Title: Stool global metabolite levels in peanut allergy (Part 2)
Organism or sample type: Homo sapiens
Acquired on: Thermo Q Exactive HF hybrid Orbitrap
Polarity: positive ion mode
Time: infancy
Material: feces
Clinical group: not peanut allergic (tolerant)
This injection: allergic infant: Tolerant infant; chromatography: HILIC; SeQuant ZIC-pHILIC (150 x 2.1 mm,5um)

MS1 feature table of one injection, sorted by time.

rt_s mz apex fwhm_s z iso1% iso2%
705 222.0806 3.8e5 13 - - -
705 144.9828 3.3e5 4 - - -
705 288.1173 2.4e5 13 - - -
705 146.9810 1.4e5 9 - - -
705 252.0740 1.3e5 10 - - -
705 212.1747 1.2e5 17 - - -
705 123.0410 1.2e5 16 - - -
705 190.0716 1.0e5 8 - - -
705 750.9307 9.9e4 9 - - -
706 104.0830 3.6e5 11 - - -
706 222.0783 2.6e5 13 - - -
706 113.0005 2.6e5 10 - - -
706 288.1200 2.4e5 13 - - -
706 205.0825 1.5e5 21 - - -
706 272.0866 1.3e5 10 - - -
708 247.0934 1.1e5 10 - - -
708 87.0153 9.6e4 24 - - -
709 176.1037 7.0e5 9 - - -
709 176.0559 6.7e5 10 - - -
709 104.0888 6.2e5 13 - - -
709 86.0466 5.4e5 9 - - -
709 359.2061 5.2e5 29 1 26 -
709 104.0873 3.0e5 16 - - -
709 100.0763 1.8e5 19 - - -
709 268.0836 1.6e5 11 - - -
709 436.1877 1.3e5 12 - - -
709 126.0528 1.2e5 22 - - -
709 104.1033 9.6e4 8 - - -
711 286.0933 4.8e5 19 - - -
711 135.1021 3.7e5 10 - - -
711 70.0376 3.1e5 18 - - -
711 139.0184 2.5e5 6 - - -
712 104.0598 6.0e5 9 - - -
712 104.0328 5.6e5 12 - - -
712 286.0907 5.5e5 21 - - -
712 103.8201 3.5e5 25 - - -
712 315.1600 3.3e5 16 - - -
712 247.0910 1.5e5 15 - - -
712 211.1442 1.3e5 18 - - -
714 103.8192 7.0e5 16 - - -
714 104.3241 5.8e5 8 - - -
714 207.1351 3.9e5 20 - - -
714 104.3229 3.4e5 15 - - -
714 103.7409 1.7e5 10 - - -
714 86.3518 1.4e5 7 - - -
715 82.0658 4.4e5 18 - - -
715 212.1752 2.6e5 35 - - -
717 104.3237 5.0e5 21 - - -
717 435.1901 3.7e5 24 - - -
717 592.2436 2.1e5 24 - - -
717 81.0535 2.0e5 42 - - -
718 86.0753 6.8e5 14 - - -
718 135.1020 6.0e5 6 - - -
718 104.0600 5.5e5 10 - - -
718 315.1569 4.7e5 30 - - -
718 207.1330 3.9e5 13 - - -
718 101.0602 3.7e5 24 - - -
718 100.0764 3.5e5 24 - - -
720 103.8389 3.3e5 20 - - -
720 446.1853 3.1e5 23 1 20 -
720 104.3041 2.9e5 20 - - -
720 87.0575 2.6e5 15 - - -
720 276.1190 1.6e5 8 - - -
721 139.0556 3.1e5 10 - - -
721 132.1025 2.8e5 16 - - -
721 436.1836 1.7e5 23 - - -
721 162.0764 1.3e5 13 - - -
723 248.1116 3.3e5 14 - - -
723 114.0667 1.3e5 8 - - -
723 188.0546 1.2e5 12 - - -
724 227.1127 5.9e5 15 1 9 -
724 104.1097 4.3e5 12 - - -
724 310.1114 3.2e5 12 - - -
724 248.1142 3.0e5 15 - - -
724 146.0813 2.0e5 11 - - -
724 354.2834 1.6e5 24 - - -
724 165.0879 1.2e5 24 - - -
726 227.1147 6.6e5 18 - - -
726 267.1255 6.4e5 15 1 23 -
726 132.0773 4.0e5 9 - - -
726 139.0558 2.3e5 6 - - -
726 88.0400 1.3e5 18 - - -
726 245.0733 1.2e5 11 - - -
726 146.9804 9.3e4 22 - - -
728 176.0560 5.1e5 15 - - -
728 310.1145 2.7e5 15 - - -
728 79.0438 1.4e5 12 - - -
728 110.0716 1.4e5 12 - - -
728 418.1572 1.2e5 5 - - -
728 107.0537 1.1e5 6 - - -
729 255.1327 5.4e5 17 1 17 -
729 255.1349 5.4e5 16 1 17 -
729 144.9826 3.1e5 11 - - -
729 188.0562 1.9e5 12 - - -
729 216.0623 1.7e5 9 - - -
729 280.1404 1.4e5 13 - - -
729 145.0502 1.3e5 6 - - -
729 123.0408 1.2e5 6 - - -
729 235.0936 1.2e5 8 - - -
730 135.1022 4.4e5 13 - - -
730 216.0641 1.9e5 12 - - -
730 170.1653 1.1e5 11 - - -
730 325.1114 1.1e5 60 - - -
730 418.1537 1.1e5 12 - - -
730 231.1889 1.1e5 15 - - -
730 238.0915 9.2e4 12 - - -
732 119.0588 3.3e5 10 - - -
732 512.1650 2.7e5 23 1 29 -
732 323.1462 2.4e5 7 1 13 -
732 146.0817 2.3e5 9 - - -
732 489.1792 1.9e5 17 - - -
732 280.1377 1.3e5 12 - - -
732 291.1172 1.1e5 13 - - -
732 150.0766 1.1e5 10 - - -
732 276.1652 1.1e5 15 - - -
732 219.0965 1.0e5 20 - - -
732 229.1197 9.5e4 9 - - -
733 118.0382 4.4e5 13 - - -
733 139.0184 4.3e5 15 - - -
733 323.1434 3.6e5 18 1 9 -
733 263.0725 2.6e5 13 - - -
733 252.1067 2.5e5 15 - - -
733 252.1088 2.3e5 17 - - -
733 164.0925 1.8e5 20 - - -
733 104.3242 1.3e5 10 - - -
733 291.1201 1.1e5 11 - - -
733 258.1172 8.9e4 13 - - -
735 512.1697 3.4e5 18 1 24 -
735 276.1680 1.3e5 10 - - -
736 263.0751 1.8e5 15 - - -
736 192.0320 1.4e5 7 - - -
736 162.9979 1.0e5 4 - - -
737 506.2064 5.1e5 23 1 17 -
737 506.2104 5.0e5 10 1 18 -
737 262.0370 5.0e5 17 1 7 -
737 280.1037 4.9e5 10 1 11 -
737 280.1013 4.5e5 14 1 12 -
737 176.0605 1.4e5 12 - - -
737 171.1497 1.2e5 16 - - -
739 113.0715 2.1e5 10 - - -
739 489.1839 1.7e5 18 - - -
739 219.0985 1.2e5 17 - - -
739 507.2086 1.2e5 19 - - -
739 224.1136 1.1e5 53 - - -
741 262.0389 5.6e5 15 1 6 -
741 275.1360 4.7e5 14 1 9 -
741 259.1414 2.7e5 16 1 11 -
741 221.1657 2.7e5 25 - - -
741 259.1390 2.4e5 18 1 13 -
741 146.0817 2.0e5 20 - - -
741 177.1005 1.7e5 8 - - -
741 152.1287 1.4e5 23 - - -
742 104.0523 3.0e5 10 - - -
742 104.0528 2.6e5 5 - - -
742 176.1449 1.4e5 12 - - -
743 104.0905 4.8e5 7 - - -
743 245.1124 4.3e5 15 1 11 -
743 275.1339 4.3e5 15 1 10 -
743 272.1705 2.6e5 33 - - -
743 504.1783 2.0e5 16 1 25 -
743 482.2006 1.6e5 14 - - -
743 177.1008 1.1e5 8 - - -
744 245.1141 3.9e5 14 1 12 -
744 201.1604 3.0e5 10 1 14 -
744 221.1639 2.2e5 20 - - -
744 213.0976 2.1e5 21 - - -
744 482.1966 1.7e5 15 - - -
744 101.0240 1.2e5 13 - - -
746 162.9983 3.3e5 16 - - -
746 247.1278 1.7e5 14 - - -
746 214.0901 1.1e5 21 - - -
747 247.1300 1.8e5 12 - - -
748 201.1603 2.8e5 8 1 15 -
748 213.0480 1.2e5 7 - - -
750 173.1654 5.8e5 20 1 5 -
750 272.1729 2.2e5 36 1 19 -
750 367.1195 1.3e5 22 - - -
750 288.1305 9.8e4 17 - - -
750 132.0661 9.4e4 7 - - -
751 234.0777 4.2e5 13 - - -
751 104.0522 2.7e5 8 - - -
751 213.0486 1.9e5 12 - - -
751 214.0914 1.7e5 23 - - -
751 367.1230 1.1e5 24 - - -
752 110.0718 2.0e5 33 - - -
752 262.1047 1.6e5 14 1 14 -
752 262.1023 1.6e5 16 1 14 -
752 165.0887 1.5e5 16 - - -
754 366.1072 2.4e5 44 - - -
754 104.0519 2.0e5 9 - - -
754 104.0899 1.9e5 8 - - -
754 233.1123 1.9e5 13 1 14 -
755 128.0713 1.2e5 17 - - -
755 238.0933 9.2e4 15 - - -
755 85.0291 8.8e4 43 - - -
756 83.0611 7.0e5 219 - - -
756 218.1502 6.3e5 10 1 5 -
756 120.0660 5.6e5 44 1 7 -
756 233.1141 3.1e5 12 1 9 -
756 276.1179 1.3e5 14 1 9 -
